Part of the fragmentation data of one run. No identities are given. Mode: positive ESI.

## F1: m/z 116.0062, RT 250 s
116.0060 100.0
113.0378 17.0
107.0034 16.0
87.0022 15.5
95.0097 11.7

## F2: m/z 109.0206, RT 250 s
96.0101 100.0
95.0117 88.0
87.0059 87.2
99.0157 58.4
107.0228 28.0
86.0114 23.2
85.9342 20.0
87.0526 16.0
90.9464 16.0
89.9028 12.8

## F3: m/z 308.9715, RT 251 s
248.9704 100.0
170.9561 43.4
172.9564 25.5
266.9820 24.1
190.9591 23.7
250.9569 21.2
188.9665 19.0
303.0794 17.2
232.9940 15.7
154.9829 15.0
230.9709 15.0
154.9461 13.1
282.9478 13.1
152.9469 12.4

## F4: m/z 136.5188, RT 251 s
116.0066 100.0
125.0103 98.6
117.0025 10.0
114.9869 9.7
118.9452 8.0
124.9855 7.3
79.0182 6.9
90.9482 4.8

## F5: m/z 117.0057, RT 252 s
117.0059 100.0
106.9961 55.6
109.0176 53.3
92.9492 48.9
89.9380 44.5

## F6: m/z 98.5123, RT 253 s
87.0042 100.0
86.0042 90.3
95.0091 77.7
96.0108 52.4
95.9182 34.0
77.9998 23.3
97.0101 22.3

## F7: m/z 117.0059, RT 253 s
106.0030 100.0
106.9969 90.4
88.0101 69.0

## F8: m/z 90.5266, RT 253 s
88.0236 100.0
87.0061 52.3
79.0193 42.5

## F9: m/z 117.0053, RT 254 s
117.0043 100.0
90.9483 28.4
88.0762 24.1
87.9071 18.1
98.9883 17.2

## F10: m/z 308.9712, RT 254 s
248.9655 100.0
170.9562 49.8
188.9616 33.2
152.9471 30.2
250.9664 29.4
136.9751 24.7
230.9543 24.7
285.0692 23.4
190.9642 21.3
151.0366 20.4
286.0807 20.0
266.9785 17.0
294.0877 17.0
139.1114 15.3

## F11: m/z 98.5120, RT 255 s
96.0096 100.0
87.0045 83.2
88.0236 69.9
90.0071 36.1
86.9061 13.3

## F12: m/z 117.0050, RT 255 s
117.0063 100.0
75.0632 16.4
74.9364 13.3
108.9596 9.1

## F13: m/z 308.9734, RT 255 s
248.9721 100.0
170.9585 52.1
188.9674 52.1
172.9518 29.8
285.0702 25.2
303.0828 24.8
308.9719 23.5
232.9514 23.1
79.0177 18.5
250.9659 18.1
172.9951 17.7
274.0938 17.7
154.9843 17.2
206.9751 16.4

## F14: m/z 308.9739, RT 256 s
248.9692 100.0
250.9684 53.8
274.0891 39.0
285.0760 38.2
170.9548 36.5
266.9853 31.7
206.9754 29.0
152.9474 26.9
190.9604 25.8
230.9589 20.4
249.9788 18.0
197.0522 17.5
232.9948 15.9
303.0827 11.8

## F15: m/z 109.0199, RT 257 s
87.0037 100.0
95.0103 58.4
96.0087 34.6
109.0227 24.8
76.9994 18.8
86.0075 15.5
106.9435 10.9
77.9981 9.2
79.0237 6.6
99.9722 4.9

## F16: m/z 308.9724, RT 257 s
248.9688 100.0
188.9673 33.1
170.9539 30.5
250.9636 24.7
154.9856 22.1
230.9568 20.0
152.9438 19.1
307.2094 16.1
136.9727 14.5
232.0848 14.0
268.0616 13.8
293.2108 11.9
232.9975 11.4
307.1601 10.7

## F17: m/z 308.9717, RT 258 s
248.9695 100.0
285.0726 65.1
266.9836 63.5
188.9655 39.7
250.9662 39.3
136.9748 28.2
170.9583 24.2
292.0991 21.8
230.9614 21.4
121.0292 21.0
249.9607 21.0
303.0865 20.6
274.0942 15.1
214.0719 14.7

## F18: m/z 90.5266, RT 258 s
88.0258 100.0
87.0066 30.2
87.5068 22.6

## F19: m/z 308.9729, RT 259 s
248.9690 100.0
285.0730 85.2
170.9551 61.6
188.9659 43.3
250.9643 38.4
206.9771 30.3
232.9936 30.3
274.0944 28.5
189.9720 19.7
152.9434 19.4
77.0418 18.3
121.0281 17.2
232.9526 17.2
286.0732 16.2

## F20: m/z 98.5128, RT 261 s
96.0097 100.0
95.0090 80.4
87.0047 45.7
86.0064 41.6
80.8992 19.7
90.9459 9.8
96.0887 7.5

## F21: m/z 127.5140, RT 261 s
125.0108 100.0
117.0059 90.9
116.0057 87.7
123.9935 26.7
106.0237 12.3
117.9981 11.9
106.0006 10.2
112.9571 10.2
124.9853 9.5
118.9652 8.1
121.9432 6.3
125.8696 6.3

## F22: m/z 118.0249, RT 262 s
116.0064 100.0
109.0192 60.3
115.0247 60.3
107.0007 52.4
95.0101 44.5
95.0352 39.7
100.0758 38.1

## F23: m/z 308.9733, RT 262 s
248.9669 100.0
188.9650 32.2
303.0800 28.6
170.9544 27.3
154.9833 23.3
285.0710 19.5
230.9579 19.2
274.0837 15.2
250.9664 13.7
292.1004 13.2
232.0808 11.1
152.9442 10.6
239.1219 10.4
266.9178 9.1

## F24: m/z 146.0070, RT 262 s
146.0083 100.0
125.0117 61.9
116.0063 22.4
123.9905 14.1
104.0447 5.9
122.9939 4.2
132.0211 4.1
138.9939 4.1
137.0932 3.7
140.9143 3.4
113.9898 3.3
116.9996 3.3
132.9963 3.0
118.0875 2.6

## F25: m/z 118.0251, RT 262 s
116.0065 100.0
107.9972 13.6
97.9933 9.1
76.0388 4.5

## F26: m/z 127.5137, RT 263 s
116.0058 100.0
125.0107 76.2
117.0062 59.0
123.9921 21.2
115.0028 10.5
114.0051 9.6
79.0204 9.0
126.0088 8.1
107.9989 7.6
114.9873 7.6
101.0561 6.7
116.9724 6.7
106.9995 6.1

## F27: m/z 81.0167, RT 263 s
81.0170 100.0
79.0171 26.7
76.5161 6.7

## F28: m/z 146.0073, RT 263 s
146.0069 100.0
125.0096 25.1
116.0069 22.8
123.9917 16.5
122.9958 11.8
137.0072 7.9
119.9779 6.7
135.0118 6.3
137.1488 6.0
134.9250 5.8
107.0029 5.5
136.0583 5.5
116.1536 5.0
114.0030 4.8

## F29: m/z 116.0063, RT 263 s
116.0059 100.0
106.9989 28.4
97.9847 13.2
88.0769 7.8
90.9464 7.0

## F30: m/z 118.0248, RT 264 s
116.0049 100.0
78.0139 41.6
116.0860 10.8

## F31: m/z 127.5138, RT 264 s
116.0048 100.0
125.0109 90.8
117.0057 87.0
123.9908 28.6
107.0006 14.1
95.0046 10.3
116.9771 8.8
111.9711 7.6
79.0225 7.3
116.8838 5.7

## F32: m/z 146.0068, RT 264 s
146.0068 100.0
116.0056 18.5
123.9922 17.1
125.0100 15.6
126.0095 6.3
117.0073 3.8
104.0408 3.7
134.9204 3.6
116.9116 3.4
121.9658 3.4
137.0047 3.4
124.9914 3.1
137.9986 2.9
86.9543 2.6

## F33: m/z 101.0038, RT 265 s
97.0288 100.0
88.0236 47.6
79.0205 15.7
86.0079 12.9
95.0090 12.9
97.0052 12.2
101.0028 12.2

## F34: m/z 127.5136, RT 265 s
116.0051 100.0
117.0057 86.5
125.0124 81.2
107.0009 39.9
123.9925 39.5
95.0004 27.3
126.0105 19.7
124.9947 16.6
84.9639 14.8
85.0411 12.6
108.9630 12.1
111.0519 11.2
107.1308 9.0

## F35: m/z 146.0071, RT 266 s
146.0074 100.0
125.0106 38.0
116.0061 37.4
123.9929 24.4
74.9750 5.1
117.0073 4.8
79.0183 4.6
92.0643 4.3
137.0000 4.3
85.9970 4.0
135.9930 3.9
124.0139 3.7
138.9977 3.7
97.9926 3.4

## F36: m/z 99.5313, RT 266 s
86.0052 100.0
95.0088 72.5
98.0156 59.4
76.9988 58.0
87.0039 40.6
97.0282 39.1
96.0073 36.2

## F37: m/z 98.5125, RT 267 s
95.0088 100.0
87.0043 81.7
96.0116 54.9
86.0071 28.9
89.0498 23.2
88.0255 22.5

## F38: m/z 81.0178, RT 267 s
81.0167 100.0
79.0186 9.0
78.9087 7.5

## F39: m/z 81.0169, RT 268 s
81.0163 100.0
76.5179 13.6
79.0250 7.0

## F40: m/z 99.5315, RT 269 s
95.0103 100.0
96.0081 54.0
87.0057 52.0
88.0245 29.0
94.9925 29.0

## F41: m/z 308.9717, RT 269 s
248.9672 100.0
250.9686 55.3
170.9543 46.0
188.9649 40.3
152.9427 34.7
266.9799 27.0
274.0922 27.0
172.9925 20.3
230.9586 19.3
206.9803 17.3
208.9662 15.7
172.9525 14.7
233.0096 14.7
154.0483 13.7

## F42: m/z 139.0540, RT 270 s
79.0214 100.0
116.0063 96.2
125.0125 93.7
126.0114 17.1
136.0062 8.0
134.0172 6.0
107.9993 5.6
80.0284 5.5
117.0060 4.9
119.0155 4.3
109.1270 4.1

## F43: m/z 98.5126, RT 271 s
87.0050 100.0
96.0095 43.7
86.0051 30.2
95.0083 29.4
83.9446 22.7
88.0233 22.7

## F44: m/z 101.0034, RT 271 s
101.0039 100.0
97.0285 81.1
88.0243 66.5
84.0830 14.2
90.0009 14.2
86.0061 12.3
79.0197 8.0
98.9803 5.7

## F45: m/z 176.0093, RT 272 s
146.0069 100.0
116.0062 13.8
125.0112 10.7
147.0041 9.6
137.0056 6.2
155.0120 6.0

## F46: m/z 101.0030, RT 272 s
97.0291 100.0
101.0031 55.5
79.0188 33.9
88.0258 29.5
95.0087 23.0
86.0052 11.8
84.0826 8.8
99.0118 8.1
80.0212 7.9
98.0301 7.4
98.0106 6.7

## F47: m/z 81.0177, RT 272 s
81.0165 100.0
79.0185 27.3
76.5143 13.2
79.1482 5.0

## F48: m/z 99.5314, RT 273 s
95.0098 100.0
96.0093 32.8
95.9206 31.0
79.0207 26.7

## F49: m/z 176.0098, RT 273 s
146.0073 100.0
125.0118 18.8
116.0028 16.8
137.0034 5.8
117.0033 5.6
150.9527 5.2
126.0059 4.5

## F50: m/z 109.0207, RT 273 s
96.0116 100.0
87.0044 97.7
109.0195 73.8
95.0095 33.1
98.0153 25.4
86.0046 23.1
78.9156 22.3
99.9475 19.2
90.9488 18.5

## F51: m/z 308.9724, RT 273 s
248.9713 100.0
170.9553 30.0
188.9681 20.7
250.9681 19.3
266.9697 15.0
154.9864 14.7
232.9566 12.2
189.9689 11.9
172.9967 11.0
268.9756 11.0
274.0999 10.8
190.9607 10.5
170.0525 10.2
266.9899 9.9

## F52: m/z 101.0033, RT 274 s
88.0238 100.0
101.0034 86.4
97.0280 47.9
95.0082 25.2
86.0077 16.4
84.0810 12.4
79.0205 9.3
83.0857 4.4

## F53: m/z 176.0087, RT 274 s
146.0068 100.0
116.0055 24.3
147.0044 20.8
125.0111 17.2
137.0032 11.3
157.1248 6.3
176.0071 5.2

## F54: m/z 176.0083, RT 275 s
146.0076 100.0
116.0061 26.1
125.0109 17.3
107.0033 6.5
147.0050 5.2
166.0261 4.6
117.0040 4.5
105.0161 4.3
145.9160 4.0

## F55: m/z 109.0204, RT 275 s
96.0087 100.0
87.0040 74.4
95.0087 59.6
86.0067 48.7
105.0142 28.2
97.1080 25.6
109.0200 20.5
79.0220 17.9
99.0162 16.0
97.9871 15.4
107.0216 14.7
104.0322 11.5
76.9909 10.3

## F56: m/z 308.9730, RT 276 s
248.9693 100.0
170.9535 54.9
152.9450 51.2
188.9667 46.9
266.9818 38.0
172.9508 31.9
274.0925 31.9
136.9712 31.0
154.9849 28.6
250.9719 24.4
154.9431 23.0
172.9968 22.5
171.9605 20.2
121.0281 19.7

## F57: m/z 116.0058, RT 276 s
116.0060 100.0
113.0210 7.1
79.0234 6.7
76.9805 6.3
95.0099 5.7
114.0433 5.7
92.9497 5.1
90.9456 3.4
114.0026 2.8

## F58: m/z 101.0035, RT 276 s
88.0238 100.0
101.0033 33.7
95.0092 17.7
79.0181 9.0
97.0316 8.8
89.9984 6.8
86.0052 6.6
96.0065 5.4
74.9828 5.0
84.0808 4.6
98.0064 4.2

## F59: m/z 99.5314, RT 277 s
86.0040 100.0
95.0094 91.9
96.0117 87.8
87.0015 75.7
97.0274 47.3
88.0239 37.8
90.9484 36.5
83.0857 35.1
88.0578 20.3

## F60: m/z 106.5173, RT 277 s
94.5434 100.0
104.9983 88.2
104.5247 76.4
106.5192 73.5
101.0204 35.3

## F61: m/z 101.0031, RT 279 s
101.0040 100.0
88.0228 95.2
97.0274 73.5
79.0217 9.9
76.9998 9.0
86.0024 9.0
89.0266 6.9
98.0059 4.8

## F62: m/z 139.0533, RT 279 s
125.0104 100.0
116.0057 87.2
79.0212 57.8
117.0055 15.9
107.0029 9.0
116.0978 6.1
118.0266 5.5
128.0197 5.0
99.0810 4.8
127.0061 4.7
134.0135 4.3
95.0508 4.2

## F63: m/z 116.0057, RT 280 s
116.0061 100.0
107.9956 12.4
107.0046 9.0
95.0092 7.9
76.9808 6.8

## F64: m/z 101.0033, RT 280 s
101.0037 100.0
88.0244 79.2
97.0271 75.5
91.0178 13.9
96.0091 13.9
78.9887 13.5
84.0784 10.6
95.0040 9.0

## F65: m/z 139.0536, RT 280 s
125.0109 100.0
116.0065 86.2
79.0207 70.9
107.0000 13.8
126.0032 13.4
137.0213 7.6
119.0081 5.1
80.9707 4.1
124.8793 4.1

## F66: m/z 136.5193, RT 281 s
125.0113 100.0
116.0050 44.1
107.0026 18.7
79.0225 12.3
117.0041 9.9
97.9454 4.5
108.0051 4.2
127.0056 4.2

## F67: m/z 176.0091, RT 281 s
146.0074 100.0
116.0056 30.8
125.0117 18.0
147.0027 7.2
126.0100 5.9
138.0033 5.3

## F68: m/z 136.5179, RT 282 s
116.0058 100.0
125.0097 84.9
107.0008 25.1
79.0215 21.1
123.9871 16.9
134.9778 15.1
95.0083 10.6
126.0290 8.5
97.0290 5.1
109.0992 4.5
120.0433 4.2
123.0806 4.2

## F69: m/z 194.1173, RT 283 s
194.1187 100.0
89.0602 12.0
131.9520 11.7
80.0230 10.1
137.9093 9.5
190.1205 8.2
97.9953 7.9
134.0410 7.9
166.0254 7.6
168.9568 7.6
171.9796 7.3
135.0441 6.6

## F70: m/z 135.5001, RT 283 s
125.0095 100.0
116.0063 41.7
123.9915 24.4
117.0002 13.3
123.0062 13.3
108.0901 9.6
95.0511 9.2
107.9507 8.9
107.0400 8.5
79.0218 7.8
109.0662 7.4

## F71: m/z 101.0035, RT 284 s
101.0048 100.0
88.0242 71.3
97.0288 13.3
79.0168 12.5
91.0182 6.2

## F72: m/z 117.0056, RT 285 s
117.0044 100.0
98.9959 36.0
88.9378 34.9
107.0061 32.6
90.9511 26.7

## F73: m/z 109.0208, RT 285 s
87.0051 100.0
96.0096 93.3
95.0079 54.1
77.9987 29.6
95.0315 25.2
107.0189 21.5
90.9470 19.3
98.0552 16.3
105.0175 11.9
98.0784 9.6

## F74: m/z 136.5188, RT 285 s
125.0097 100.0
116.0047 95.8
123.9874 17.8
80.0242 15.4
95.0079 15.4
135.0110 15.0
133.8956 14.5
79.0236 12.2
107.0010 11.7
124.0274 10.3
117.0051 9.3

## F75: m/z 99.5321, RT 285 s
88.0252 100.0
95.0077 71.4
87.0068 69.4
96.0068 51.0

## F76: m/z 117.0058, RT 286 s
117.0063 100.0
107.0023 24.5
110.1459 23.3
107.9963 16.3
93.0362 12.6

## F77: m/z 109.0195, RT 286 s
87.0055 100.0
96.0109 53.9
95.0092 49.4
88.0071 23.1
104.0099 22.4
86.0034 21.2
109.0183 20.5
98.0122 19.9
99.0147 16.7
106.0333 14.7
96.9910 14.1
107.0420 10.9

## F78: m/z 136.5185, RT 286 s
125.0115 100.0
116.0064 63.4
79.0217 26.7
124.9897 19.6
123.9887 17.6
127.9951 8.5
85.9618 6.1
116.9941 6.1
117.0035 6.1
135.0107 4.7
95.0161 4.5

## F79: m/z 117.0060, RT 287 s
117.0056 100.0
98.0075 9.4

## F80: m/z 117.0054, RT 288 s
79.0228 100.0
110.1244 85.4
117.0046 82.9
106.9994 68.3
107.9999 68.3
115.0068 63.4
95.0062 51.2
98.0962 51.2
104.0161 48.8

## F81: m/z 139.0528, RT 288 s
79.0217 100.0
125.0127 92.1
116.0055 60.5
117.0017 33.6
97.9969 14.0
134.0150 11.7
115.0029 10.8
80.0237 9.4
137.0203 9.4
95.0096 8.5
139.0500 8.5
119.0201 7.6
126.0084 7.3
95.0490 7.0

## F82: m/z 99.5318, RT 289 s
87.0051 100.0
95.0118 34.9
96.0093 21.9
98.0082 21.2
86.0055 20.5
87.0420 17.1
90.9473 17.1
95.9939 17.1

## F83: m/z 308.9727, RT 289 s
248.9707 100.0
188.9654 73.3
170.9531 37.6
274.0890 34.5
250.9661 29.8
152.9458 24.5
230.9521 18.0
154.9829 17.4
154.9426 17.1
151.0405 15.2
248.9422 14.0
131.9746 12.1
266.9833 11.8
232.9901 11.5

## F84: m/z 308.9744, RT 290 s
248.9682 100.0
188.9641 42.3
170.9552 39.7
250.9653 36.0
152.9430 35.3
292.1056 24.9
136.9706 20.5
266.9786 19.9
190.9618 18.6
274.0866 16.1
154.9396 15.5
172.9530 12.9
249.9701 12.0
228.9607 11.7

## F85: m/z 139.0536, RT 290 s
125.0102 100.0
79.0215 93.6
116.0053 75.0
117.0055 12.9
129.0103 6.9
81.0165 6.7
126.0156 5.5
116.0444 4.9
116.1145 4.8
118.0222 4.5

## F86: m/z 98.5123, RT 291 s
87.0057 100.0
96.0101 49.7
95.0108 38.4
90.9358 18.9
86.0005 15.1
76.9999 14.5

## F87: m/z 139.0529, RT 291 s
125.0097 100.0
116.0066 96.3
79.0213 64.3
126.0084 18.8
117.0033 17.9
107.9982 9.0
118.0012 8.8
127.0011 7.7
80.0261 6.2
97.9938 6.0
137.0385 5.4
106.9983 5.1
109.9580 4.4

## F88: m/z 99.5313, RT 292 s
86.0059 100.0
90.9502 97.3
96.0102 91.9
89.0136 78.4
95.0237 54.1

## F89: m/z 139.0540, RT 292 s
116.0060 100.0
125.0115 89.8
79.0214 52.8
127.0057 13.6
126.0047 6.7
128.0222 5.9
136.0100 5.9
126.9562 5.7
137.0110 5.5
96.9433 4.1

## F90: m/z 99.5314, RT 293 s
95.0082 100.0
98.0146 51.1
97.0285 48.1
96.0085 26.7
95.9981 25.2
87.0014 24.4
88.0227 24.4
86.0048 22.9

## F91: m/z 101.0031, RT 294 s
88.0234 100.0
101.0016 71.6
97.0292 42.2
95.0098 20.0
98.0137 12.2
87.0042 11.9
79.0198 10.3
88.1004 9.4
76.9998 9.1

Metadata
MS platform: maXis
Run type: blank
Data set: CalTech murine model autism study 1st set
